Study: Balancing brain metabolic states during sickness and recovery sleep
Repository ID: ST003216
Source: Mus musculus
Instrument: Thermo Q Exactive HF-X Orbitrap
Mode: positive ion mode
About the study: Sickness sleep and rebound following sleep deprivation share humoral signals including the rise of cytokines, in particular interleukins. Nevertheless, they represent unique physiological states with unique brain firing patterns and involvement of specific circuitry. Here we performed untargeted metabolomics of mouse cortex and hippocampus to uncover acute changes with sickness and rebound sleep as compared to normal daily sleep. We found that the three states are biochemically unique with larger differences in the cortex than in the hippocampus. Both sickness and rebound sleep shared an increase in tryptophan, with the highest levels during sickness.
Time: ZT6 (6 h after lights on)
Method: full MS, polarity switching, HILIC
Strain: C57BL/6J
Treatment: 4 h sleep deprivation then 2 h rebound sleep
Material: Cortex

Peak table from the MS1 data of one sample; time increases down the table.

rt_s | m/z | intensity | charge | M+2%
307 | 85.076 | 7.8e5 | - | -
308 | 125.071 | 4.6e6 | - | -
308 | 302.124 | 1.8e6 | 1 | -
308 | 144.081 | 2.9e5 | - | -
308 | 197.078 | 2.4e5 | - | -
308 | 139.098 | 2.4e5 | - | -
309 | 312.152 | 2.4e6 | - | -
309 | 138.043 | 4.8e5 | - | -
309 | 198.087 | 2.4e5 | - | -
310 | 194.085 | 3.7e6 | - | -
310 | 166.082 | 3.5e5 | - | -
312 | 104.107 | 1.0e6 | - | -
312 | 176.132 | 6.0e5 | - | -
312 | 311.148 | 2.4e5 | - | -
313 | 118.065 | 5.4e5 | - | -
313 | 158.090 | 5.0e5 | - | -
313 | 107.049 | 4.7e5 | - | -
313 | 391.284 | 4.4e5 | 1 | -
313 | 414.245 | 2.9e5 | - | -
314 | 103.054 | 1.8e6 | 1 | -
314 | 189.087 | 1.2e6 | - | -
314 | 149.060 | 6.0e5 | - | -
314 | 124.086 | 4.8e5 | - | -
314 | 131.049 | 3.8e5 | - | -
314 | 249.185 | 3.4e5 | - | -
315 | 111.081 | 3.7e6 | - | -
315 | 128.101 | 2.6e6 | - | -
315 | 152.108 | 5.0e5 | - | -
315 | 191.085 | 4.0e5 | - | -
315 | 387.201 | 3.2e5 | - | -
316 | 140.079 | 7.1e5 | - | -
316 | 212.089 | 5.3e5 | - | -
316 | 176.095 | 5.3e5 | - | -
316 | 119.070 | 3.9e5 | - | -
316 | 184.060 | 3.5e5 | - | -
316 | 129.117 | 2.6e5 | - | -
316 | 110.078 | 2.6e5 | - | -
316 | 129.102 | 2.6e5 | - | -
317 | 176.117 | 8.0e5 | 1 | -
317 | 114.073 | 6.5e5 | - | -
317 | 176.133 | 5.8e5 | - | -
317 | 212.069 | 3.4e5 | - | -
317 | 166.089 | 3.3e5 | - | -
317 | 176.119 | 2.9e5 | - | -
318 | 176.109 | 6.2e5 | - | -
318 | 412.203 | 3.3e5 | - | -
318 | 274.092 | 2.9e5 | - | -
318 | 166.091 | 2.6e5 | - | -
319 | 159.065 | 4.3e5 | - | -
319 | 714.468 | 4.0e5 | - | -
321 | 194.085 | 5.5e6 | - | -
321 | 204.123 | 4.6e6 | - | -
321 | 239.139 | 4.5e6 | - | -
321 | 219.097 | 4.0e6 | 1 | -
321 | 135.102 | 3.3e6 | - | -
321 | 189.087 | 2.9e6 | - | -
321 | 144.102 | 6.0e5 | - | -
321 | 212.089 | 5.3e5 | - | -
322 | 110.071 | 5.9e5 | - | -
323 | 169.084 | 3.5e5 | - | -
324 | 85.076 | 1.9e6 | - | -
324 | 98.071 | 1.1e6 | - | -
325 | 137.081 | 2.2e6 | 1 | -
325 | 89.079 | 4.9e5 | - | -
325 | 313.175 | 4.5e5 | - | -
325 | 183.102 | 3.0e5 | - | -
326 | 86.060 | 1.2e6 | - | -
326 | 240.142 | 5.9e5 | - | -
327 | 194.085 | 5.2e6 | - | -
328 | 130.050 | 3.3e6 | - | -
328 | 219.086 | 2.0e6 | - | -
328 | 254.123 | 5.8e5 | - | -
331 | 259.079 | 2.9e5 | - | -
332 | 189.087 | 5.2e6 | 1 | -
332 | 125.071 | 4.8e6 | - | -
332 | 239.139 | 4.7e6 | - | -
332 | 129.110 | 5.9e5 | - | -
332 | 439.204 | 2.9e5 | - | -
333 | 194.085 | 5.3e6 | - | -
333 | 152.128 | 1.6e6 | - | -
333 | 237.097 | 1.3e6 | - | -
333 | 146.980 | 5.3e5 | - | -
338 | 98.071 | 2.5e6 | - | -
338 | 122.081 | 1.9e6 | - | -
338 | 112.087 | 1.4e6 | - | -
338 | 110.071 | 8.6e5 | - | -
338 | 140.082 | 8.5e5 | - | -
338 | 122.071 | 6.1e5 | - | -
338 | 97.076 | 5.7e5 | - | -
338 | 138.066 | 4.1e5 | - | -
338 | 209.103 | 2.5e5 | - | -
340 | 189.087 | 4.8e6 | - | -
340 | 139.119 | 2.4e6 | - | -
340 | 280.139 | 9.2e5 | - | -
340 | 381.070 | 2.6e5 | - | -
340 | 136.105 | 2.4e5 | - | -
342 | 112.050 | 1.1e6 | - | -
342 | 172.060 | 3.6e5 | - | -
342 | 228.098 | 2.5e5 | - | -
344 | 127.075 | 4.3e5 | - | -
344 | 194.048 | 2.8e5 | - | -
346 | 92.110 | 7.5e5 | - | -
347 | 85.028 | 7.7e5 | - | -
347 | 184.064 | 2.6e5 | - | -
349 | 86.096 | 2.5e6 | - | -
349 | 241.154 | 2.3e6 | - | -
349 | 148.060 | 9.0e5 | - | -
349 | 190.050 | 6.1e5 | - | -
349 | 193.133 | 5.6e5 | - | -
349 | 419.315 | 2.5e5 | - | -
350 | 239.139 | 4.8e6 | - | -
350 | 135.102 | 3.5e6 | - | -
350 | 262.165 | 2.8e6 | 1 | -
350 | 86.060 | 1.4e6 | - | -
350 | 85.076 | 1.1e6 | - | -
350 | 112.087 | 6.8e5 | - | -
350 | 110.071 | 6.8e5 | - | -
350 | 97.076 | 3.8e5 | - | -
350 | 122.071 | 3.6e5 | - | -
350 | 120.102 | 3.3e5 | - | -
351 | 204.146 | 8.0e5 | - | -
351 | 212.119 | 5.9e5 | - | -
351 | 158.081 | 2.7e5 | - | -
352 | 122.081 | 2.1e6 | - | -
353 | 185.154 | 3.1e5 | - | -
353 | 242.158 | 2.8e5 | - | -
355 | 85.028 | 1.8e6 | - | -
355 | 205.082 | 3.0e5 | - | -
356 | 322.106 | 1.2e6 | 1 | -
356 | 215.164 | 7.0e5 | - | -
357 | 104.107 | 6.4e5 | - | -
357 | 132.105 | 4.7e5 | - | -
358 | 212.087 | 3.9e5 | - | -
359 | 125.071 | 4.4e6 | - | -
359 | 350.206 | 5.3e5 | - | -
359 | 210.079 | 3.8e5 | - | -
359 | 343.189 | 3.5e5 | - | -
359 | 251.046 | 3.4e5 | - | -
359 | 173.128 | 3.1e5 | - | -
359 | 201.087 | 2.8e5 | - | -
359 | 365.207 | 2.8e5 | - | -
359 | 211.137 | 2.5e5 | - | -
359 | 630.493 | 2.4e5 | - | -
361 | 138.116 | 2.9e6 | - | -
361 | 204.099 | 1.6e6 | - | -
361 | 144.102 | 8.2e5 | - | -
361 | 212.069 | 7.7e5 | - | -
361 | 204.130 | 7.4e5 | - | -
361 | 155.107 | 4.5e5 | - | -
361 | 447.116 | 3.3e5 | - | -
361 | 139.112 | 3.1e5 | - | -
361 | 377.250 | 3.0e5 | - | -
361 | 180.146 | 3.0e5 | - | -
361 | 256.165 | 2.8e5 | - | -
363 | 85.028 | 3.3e6 | 1 | -
363 | 157.061 | 2.4e6 | - | -
363 | 206.127 | 1.7e6 | 1 | -
363 | 205.121 | 9.5e5 | - | -
363 | 204.132 | 4.7e5 | - | -
363 | 204.111 | 4.0e5 | - | -
363 | 204.140 | 3.9e5 | - | -
363 | 370.233 | 3.4e5 | - | -
364 | 98.071 | 2.6e6 | - | -
364 | 84.056 | 2.3e6 | - | -
364 | 140.082 | 2.2e6 | - | -
364 | 204.117 | 1.9e6 | - | -
364 | 101.071 | 1.3e6 | - | -
364 | 204.101 | 1.3e6 | 1 | -
364 | 204.148 | 1.3e6 | 1 | -
364 | 113.071 | 1.0e6 | - | -
364 | 126.066 | 1.0e6 | - | -
364 | 195.088 | 1.0e6 | - | -
364 | 83.060 | 9.9e5 | - | -
364 | 122.071 | 9.3e5 | - | -
364 | 110.071 | 9.2e5 | - | -
364 | 204.115 | 8.0e5 | - | -
364 | 111.055 | 5.8e5 | - | -
364 | 95.060 | 5.7e5 | - | -
364 | 164.093 | 4.8e5 | - | -
364 | 102.066 | 4.5e5 | - | -
364 | 154.107 | 4.5e5 | - | -
364 | 209.103 | 4.2e5 | - | -
364 | 129.066 | 4.2e5 | - | -
364 | 127.086 | 4.0e5 | - | -
364 | 204.136 | 3.7e5 | - | -
364 | 89.071 | 3.6e5 | - | -
364 | 232.118 | 3.6e5 | - | -
364 | 100.039 | 3.5e5 | - | -
364 | 125.082 | 3.4e5 | - | -
364 | 143.081 | 3.4e5 | - | -
364 | 139.106 | 3.3e5 | - | -
364 | 150.066 | 2.7e5 | - | -
364 | 168.089 | 2.5e5 | - | -
364 | 109.076 | 2.4e5 | - | -
365 | 135.101 | 3.6e6 | - | -
365 | 204.146 | 1.5e6 | 1 | -
365 | 204.138 | 3.8e5 | - | -
365 | 204.107 | 3.6e5 | - | -
365 | 147.080 | 2.9e5 | - | -
366 | 190.107 | 3.1e6 | - | -
366 | 145.049 | 1.1e6 | - | -
366 | 84.044 | 1.1e6 | - | -
366 | 212.089 | 1.0e6 | - | -
366 | 332.146 | 5.4e5 | - | -
367 | 116.071 | 9.0e5 | - | -
367 | 144.138 | 4.3e5 | - | -
368 | 117.091 | 3.0e5 | - | -
369 | 201.052 | 3.6e6 | - | -
369 | 223.034 | 5.4e5 | - | -
369 | 304.115 | 3.6e5 | - | -
370 | 319.115 | 4.0e5 | - | -
370 | 118.084 | 3.6e5 | - | -
372 | 177.055 | 1.1e6 | - | -
372 | 186.112 | 2.5e5 | - | -
375 | 276.196 | 5.6e5 | - | -
375 | 210.079 | 3.0e5 | - | -
375 | 213.123 | 2.6e5 | - | -
375 | 174.149 | 2.6e5 | - | -
376 | 210.134 | 2.3e6 | - | -
376 | 138.043 | 1.0e6 | - | -
376 | 137.043 | 5.4e5 | - | -
376 | 69.070 | 2.6e5 | - | -
376 | 733.828 | 2.4e5 | 2 | -
377 | 537.167 | 7.8e5 | - | -
377 | 400.182 | 7.5e5 | 1 | -
377 | 270.085 | 3.3e5 | - | -
377 | 141.123 | 2.7e5 | - | -
378 | 135.102 | 3.6e6 | - | -
378 | 372.151 | 1.5e6 | 1 | -
378 | 212.121 | 6.0e5 | - | -
378 | 307.043 | 3.7e5 | - | -
378 | 74.087 | 3.0e5 | - | -
378 | 331.002 | 2.4e5 | - | -
378 | 235.169 | 2.4e5 | - | -
379 | 214.091 | 6.1e6 | - | -
379 | 407.199 | 1.2e6 | 1 | -
379 | 339.164 | 6.9e5 | - | -
379 | 195.123 | 4.0e5 | - | -
379 | 173.092 | 3.7e5 | - | -
379 | 113.071 | 2.7e5 | - | -
381 | 175.071 | 1.7e6 | - | -
381 | 291.069 | 9.1e5 | - | -
381 | 212.120 | 7.7e5 | - | -
381 | 137.049 | 5.1e5 | - | -
381 | 91.107 | 4.7e5 | - | -
381 | 119.085 | 3.4e5 | - | -
381 | 199.063 | 3.1e5 | - | -
381 | 137.034 | 3.1e5 | - | -
382 | 133.032 | 1.9e6 | - | -
382 | 152.128 | 1.8e6 | - | -
382 | 352.123 | 3.2e5 | - | -
382 | 132.099 | 2.7e5 | - | -
383 | 214.091 | 6.1e6 | - | -
384 | 133.072 | 3.7e5 | - | -
384 | 139.133 | 2.7e5 | - | -
385 | 139.050 | 1.3e6 | - | -
386 | 138.055 | 5.0e6 | - | -
386 | 144.982 | 1.2e6 | - | -
386 | 79.021 | 5.2e5 | - | -
386 | 156.068 | 4.8e5 | - | -
387 | 156.056 | 6.9e5 | - | -
387 | 392.148 | 5.3e5 | - | -
387 | 215.094 | 4.7e5 | - | -
387 | 119.016 | 2.5e5 | - | -
388 | 248.149 | 3.8e6 | 1 | -
388 | 156.075 | 1.3e6 | - | -
388 | 139.050 | 1.2e6 | - | -
388 | 156.077 | 7.7e5 | - | -
388 | 356.117 | 3.5e5 | - | -
388 | 150.074 | 3.4e5 | - | -
390 | 151.062 | 2.9e6 | 1 | 5
390 | 104.053 | 2.1e6 | 1 | -
390 | 140.044 | 5.2e5 | - | -
390 | 155.010 | 3.2e5 | - | -
390 | 361.146 | 2.9e5 | - | -
391 | 102.055 | 5.6e5 | - | -
391 | 153.127 | 2.4e5 | - | -
391 | 156.066 | 2.4e5 | - | -
392 | 155.075 | 1.6e6 | 1 | 49
392 | 83.060 | 8.4e5 | - | -
392 | 222.125 | 7.2e5 | - | -
392 | 367.159 | 5.2e5 | - | -
392 | 151.058 | 3.6e5 | - | -
393 | 109.063 | 4.7e6 | - | -
393 | 155.069 | 4.6e6 | - | -
393 | 135.102 | 3.5e6 | - | -
393 | 107.065 | 9.5e5 | - | -
393 | 91.040 | 4.1e5 | - | -
393 | 194.102 | 2.8e5 | - | -
394 | 190.107 | 4.0e6 | - | -
394 | 212.099 | 2.2e6 | - | -
394 | 150.061 | 7.8e5 | 1 | 11
394 | 150.062 | 3.7e5 | - | -
394 | 239.106 | 3.0e5 | - | -
395 | 119.085 | 3.4e5 | - | -
396 | 135.101 | 3.4e6 | - | -
396 | 158.045 | 3.7e5 | - | -
400 | 124.087 | 5.8e6 | - | -
400 | 224.113 | 4.5e6 | 1 | -
400 | 315.158 | 8.2e5 | 1 | -
400 | 250.051 | 6.8e5 | - | -
400 | 445.164 | 2.5e5 | - | -
400 | 325.227 | 2.4e5 | - | -
401 | 261.144 | 4.3e5 | - | -
402 | 110.071 | 3.9e5 | - | -
402 | 122.071 | 2.6e5 | - | -
403 | 246.130 | 1.6e6 | 2 | -
403 | 140.143 | 1.1e6 | - | -
403 | 491.253 | 9.7e5 | 1 | -
404 | 124.097 | 2.2e6 | - | -
404 | 391.960 | 3.2e5 | - | -
405 | 137.081 | 1.3e6 | - | -
405 | 245.161 | 6.2e5 | - | -
405 | 203.103 | 3.2e5 | - | -
407 | 125.071 | 2.8e6 | - | -
407 | 206.139 | 3.3e5 | - | -
408 | 86.060 | 1.4e6 | - | -
408 | 244.129 | 2.8e5 | - | -
408 | 171.102 | 2.6e5 | - | -
409 | 416.185 | 3.2e5 | - | -
409 | 130.065 | 2.4e5 | - | -
410 | 146.060 | 1.3e6 | 1 | -
410 | 144.081 | 7.7e5 | - | -
410 | 123.055 | 4.9e5 | - | -
410 | 132.081 | 4.5e5 | - | -
410 | 170.060 | 3.3e5 | - | -
411 | 118.065 | 8.7e5 | - | -
411 | 159.092 | 5.9e5 | - | -
411 | 227.079 | 5.7e5 | - | -
412 | 212.071 | 9.2e5 | - | -
412 | 455.180 | 4.3e5 | - | -
412 | 282.083 | 4.2e5 | - | -
412 | 212.078 | 2.6e5 | - | -
413 | 186.076 | 1.4e6 | 1 | 11
413 | 212.089 | 1.2e6 | - | -
413 | 212.119 | 9.4e5 | - | -
413 | 144.066 | 5.4e5 | - | -
413 | 97.005 | 2.6e5 | - | -
414 | 713.066 | 1.1e6 | - | -
414 | 711.069 | 9.7e5 | - | -
414 | 126.055 | 5.6e5 | - | -
414 | 198.097 | 3.8e5 | - | -
416 | 222.097 | 1.0e6 | 1 | -
416 | 125.036 | 8.5e5 | - | -
416 | 312.987 | 3.3e5 | - | -
416 | 873.074 | 2.8e5 | 1 | 35
417 | 204.087 | 3.6e6 | - | -
417 | 245.077 | 2.9e6 | 1 | -
417 | 86.060 | 1.3e6 | - | -
417 | 313.983 | 1.1e6 | - | -
417 | 209.056 | 1.1e6 | - | -
417 | 715.063 | 8.2e5 | 1 | 57
417 | 183.043 | 7.4e5 | - | -
417 | 155.045 | 4.5e5 | - | -
417 | 709.072 | 4.3e5 | - | -
417 | 212.106 | 3.3e5 | - | -
417 | 719.057 | 2.5e5 | - | -
418 | 128.107 | 5.6e6 | - | -
418 | 125.071 | 2.9e6 | - | -
418 | 208.045 | 3.1e5 | - | -
418 | 179.045 | 3.0e5 | - | -
419 | 210.061 | 1.1e6 | - | -
419 | 204.053 | 5.8e5 | - | -
419 | 141.031 | 3.1e5 | - | -
420 | 148.097 | 1.1e6 | - | -
420 | 134.045 | 3.1e5 | - | -
420 | 123.020 | 2.4e5 | - | -
421 | 254.080 | 4.8e5 | - | -
422 | 72.081 | 5.4e6 | - | -
422 | 130.086 | 1.9e6 | - | -
422 | 83.060 | 6.1e5 | - | -
422 | 137.081 | 4.1e5 | - | -
424 | 135.102 | 3.0e6 | - | -
424 | 319.113 | 2.0e6 | 1 | -
424 | 212.090 | 1.3e6 | - | -
424 | 315.158 | 7.4e5 | - | -
424 | 133.061 | 5.2e5 | - | -
424 | 196.080 | 4.7e5 | - | -
424 | 176.128 | 2.4e5 | - | -
425 | 122.081 | 2.5e6 | 1 | -
425 | 213.095 | 1.1e6 | - | -
425 | 118.083 | 4.6e5 | - | -
425 | 118.096 | 4.0e5 | - | -
426 | 152.057 | 1.1e6 | - | -
426 | 174.160 | 3.2e5 | - | -
427 | 125.071 | 2.8e6 | - | -
427 | 203.139 | 7.6e5 | 1 | -
427 | 616.176 | 3.2e5 | 1 | -
427 | 335.187 | 2.9e5 | - | -
427 | 196.064 | 2.6e5 | - | -
427 | 362.231 | 2.5e5 | - | -
427 | 186.185 | 2.5e5 | - | -
427 | 356.218 | 2.4e5 | - | -
428 | 123.097 | 1.3e6 | - | -
428 | 367.143 | 6.9e5 | 1 | -
428 | 329.174 | 3.9e5 | - | -
428 | 126.104 | 2.8e5 | - | -
429 | 166.072 | 1.8e6 | 1 | -
429 | 84.081 | 9.8e5 | - | -
429 | 212.121 | 9.5e5 | - | -
